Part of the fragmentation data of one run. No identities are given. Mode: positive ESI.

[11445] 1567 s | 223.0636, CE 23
<pre>
223.0631 : 100.0
207.0320 : 20.5
124.9536 : 18.4
113.0022 : 17.7
102.8543 : 15.2
</pre>

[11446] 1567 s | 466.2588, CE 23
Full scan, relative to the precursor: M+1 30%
<pre>
234.0457 : 100.0
87.0896 : 88.2
228.9611 : 84.0
406.1102 : 82.8
177.7826 : 81.3
87.9021 : 81.2
159.8377 : 76.3
57.0780 : 76.1
97.0396 : 71.1
</pre>

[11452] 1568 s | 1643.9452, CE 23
<pre>
428.7002 : 100.0
326.4953 : 99.6
656.7588 : 99.4
205.7982 : 96.5
189.3757 : 95.0
185.0173 : 94.3
293.3399 : 86.2
292.4463 : 79.0
</pre>

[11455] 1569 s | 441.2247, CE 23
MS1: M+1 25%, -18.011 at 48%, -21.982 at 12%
<pre>
441.2246 : 100.0
228.9664 : 8.6
375.8186 : 3.6
123.1230 : 3.6
417.1686 : 3.1
54.9347 : 3.0
60.9270 : 2.8
</pre>

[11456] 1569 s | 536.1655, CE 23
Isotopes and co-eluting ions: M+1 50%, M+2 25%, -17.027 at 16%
<pre>
202.0890 : 100.0
202.0658 : 87.7
228.9652 : 75.5
299.0621 : 67.6
88.9784 : 66.1
281.0517 : 63.4
80.9483 : 60.8
405.0516 : 58.7
150.0275 : 55.7
530.8706 : 52.8
292.0985 : 52.5
397.7616 : 51.2
261.1871 : 51.0
284.0572 : 50.7
</pre>

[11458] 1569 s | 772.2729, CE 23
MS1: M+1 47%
<pre>
202.0778 : 100.0
619.0549 : 25.2
152.1094 : 23.4
632.9257 : 22.8
250.9436 : 21.5
</pre>

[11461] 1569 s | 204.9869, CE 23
<pre>
204.9870 : 100.0
202.0783 : 72.4
88.9783 : 35.6
203.0816 : 15.7
202.0887 : 14.2
85.8932 : 12.8
67.0704 : 12.7
</pre>

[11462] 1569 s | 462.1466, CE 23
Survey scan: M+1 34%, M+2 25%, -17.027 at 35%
<pre>
202.0779 : 100.0
88.9784 : 21.3
376.6980 : 18.3
175.8714 : 17.9
</pre>

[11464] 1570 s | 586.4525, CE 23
<pre>
202.0779 : 100.0
228.9666 : 18.6
203.0830 : 17.8
80.9309 : 16.8
133.0854 : 16.7
576.7470 : 16.2
92.0847 : 15.9
110.9658 : 15.4
138.9765 : 14.5
</pre>

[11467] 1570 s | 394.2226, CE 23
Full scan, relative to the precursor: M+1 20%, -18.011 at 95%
<pre>
202.0780 : 100.0
228.9605 : 27.1
228.9730 : 22.3
137.0343 : 22.0
196.8411 : 21.0
375.1671 : 18.9
296.2277 : 16.5
</pre>

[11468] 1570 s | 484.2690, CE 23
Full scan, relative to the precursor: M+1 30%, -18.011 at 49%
<pre>
202.0777 : 100.0
484.2748 : 48.5
228.9697 : 37.6
439.7478 : 18.9
258.0661 : 18.6
266.0542 : 16.0
388.8870 : 15.5
56.9070 : 14.8
</pre>

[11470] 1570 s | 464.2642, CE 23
<pre>
202.0777 : 100.0
203.0823 : 22.8
302.2733 : 19.5
238.1587 : 16.9
204.9378 : 16.7
96.0325 : 14.7
</pre>

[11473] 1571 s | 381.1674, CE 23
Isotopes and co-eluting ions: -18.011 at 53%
<pre>
381.1674 : 100.0
202.0780 : 39.0
88.9782 : 7.2
78.0048 : 5.8
139.8400 : 5.6
128.8652 : 5.2
</pre>

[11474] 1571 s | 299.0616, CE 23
<pre>
202.0780 : 100.0
228.9684 : 55.4
225.1276 : 35.4
299.0627 : 24.5
190.0267 : 19.2
203.0844 : 19.0
199.9987 : 16.2
138.8957 : 16.1
98.1043 : 15.0
</pre>

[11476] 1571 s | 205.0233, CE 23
<pre>
205.0234 : 100.0
202.0781 : 64.8
88.9782 : 15.9
102.9875 : 9.4
</pre>

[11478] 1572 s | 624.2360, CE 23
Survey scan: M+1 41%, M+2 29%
<pre>
228.9609 : 100.0
129.1591 : 79.8
287.3035 : 75.6
390.9200 : 74.4
114.1017 : 68.9
</pre>

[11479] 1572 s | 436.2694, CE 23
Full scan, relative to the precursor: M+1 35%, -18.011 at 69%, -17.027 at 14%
<pre>
122.6822 : 100.0
124.7587 : 94.1
102.5573 : 91.4
68.9916 : 90.5
71.4779 : 85.5
354.4622 : 83.4
74.0180 : 80.1
145.5857 : 79.9
58.1327 : 78.7
56.1867 : 76.3
81.7049 : 75.1
</pre>

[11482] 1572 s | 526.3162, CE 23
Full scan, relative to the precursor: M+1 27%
<pre>
202.0657 : 100.0
504.8888 : 64.1
138.1828 : 58.0
505.1957 : 56.7
209.0586 : 52.6
89.9659 : 51.0
200.7786 : 49.1
414.9437 : 48.9
188.1353 : 45.5
84.9496 : 43.0
</pre>

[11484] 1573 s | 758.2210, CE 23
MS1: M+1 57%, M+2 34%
<pre>
299.0615 : 100.0
429.0883 : 62.1
503.1084 : 54.6
415.0363 : 42.6
355.0704 : 41.5
281.0513 : 39.6
359.0278 : 33.4
341.0188 : 15.3
239.0951 : 14.0
228.9601 : 12.8
221.0847 : 12.3
149.0451 : 10.2
225.0430 : 7.8
295.1045 : 7.8
</pre>

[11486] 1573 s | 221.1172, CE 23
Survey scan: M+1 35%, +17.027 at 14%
<pre>
221.1172 : 100.0
90.9767 : 13.2
202.0657 : 7.4
193.1229 : 4.5
90.0629 : 4.1
208.9911 : 3.5
178.2289 : 3.5
146.8913 : 3.4
185.1025 : 3.3
</pre>

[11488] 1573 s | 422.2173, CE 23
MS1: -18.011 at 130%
<pre>
139.0518 : 100.0
183.8602 : 96.9
98.9031 : 92.5
66.0932 : 89.6
291.0683 : 89.1
152.9881 : 83.6
189.2421 : 83.5
</pre>

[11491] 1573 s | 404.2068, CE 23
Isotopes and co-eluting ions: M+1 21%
<pre>
202.0657 : 100.0
228.9691 : 48.1
193.1867 : 46.3
104.9127 : 44.6
74.0195 : 42.7
</pre>

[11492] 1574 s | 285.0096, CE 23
<pre>
228.9625 : 100.0
228.9758 : 28.8
132.1705 : 25.4
</pre>

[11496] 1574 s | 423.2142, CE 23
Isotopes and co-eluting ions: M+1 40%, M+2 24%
<pre>
423.2140 : 100.0
228.9621 : 10.1
304.0890 : 5.6
159.8126 : 5.5
256.2509 : 5.4
374.7827 : 5.3
181.2335 : 4.9
139.0235 : 4.7
</pre>

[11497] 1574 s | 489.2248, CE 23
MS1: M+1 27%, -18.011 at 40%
<pre>
489.2250 : 100.0
385.2512 : 5.2
133.9450 : 5.2
56.0844 : 4.7
</pre>

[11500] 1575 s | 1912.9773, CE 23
<pre>
1092.9781 : 100.0
869.3578 : 98.1
900.6677 : 97.9
223.8587 : 95.9
600.0325 : 95.9
891.2382 : 86.9
798.7590 : 85.9
199.9555 : 85.4
897.2145 : 84.8
477.2380 : 82.9
167.9286 : 79.9
556.8867 : 77.2
</pre>

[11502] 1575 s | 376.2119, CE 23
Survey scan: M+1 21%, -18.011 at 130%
<pre>
88.9783 : 100.0
228.9616 : 63.8
298.2989 : 51.3
325.7503 : 49.0
140.9414 : 44.8
56.9605 : 43.4
120.0353 : 41.5
</pre>

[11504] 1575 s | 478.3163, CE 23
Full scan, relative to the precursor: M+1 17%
<pre>
202.0890 : 100.0
228.9691 : 78.9
338.8632 : 57.5
425.1801 : 51.0
</pre>

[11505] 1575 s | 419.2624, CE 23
<pre>
228.9700 : 100.0
88.9783 : 72.9
53.8916 : 62.1
171.0006 : 55.7
60.9958 : 47.9
138.0251 : 47.7
74.9586 : 45.4
</pre>

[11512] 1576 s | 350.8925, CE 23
<pre>
202.0890 : 100.0
228.9624 : 70.3
252.1292 : 61.4
111.1887 : 60.7
60.3852 : 59.9
69.2311 : 59.4
232.5047 : 54.9
</pre>

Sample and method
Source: Homo sapiens
MS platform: Thermo Orbitrap Exploris 240
Time: 72 hours post infection
Material: cultured fibroblast cells
Treatment: mock infection
Strain: HFF-hTERT fibroblasts
This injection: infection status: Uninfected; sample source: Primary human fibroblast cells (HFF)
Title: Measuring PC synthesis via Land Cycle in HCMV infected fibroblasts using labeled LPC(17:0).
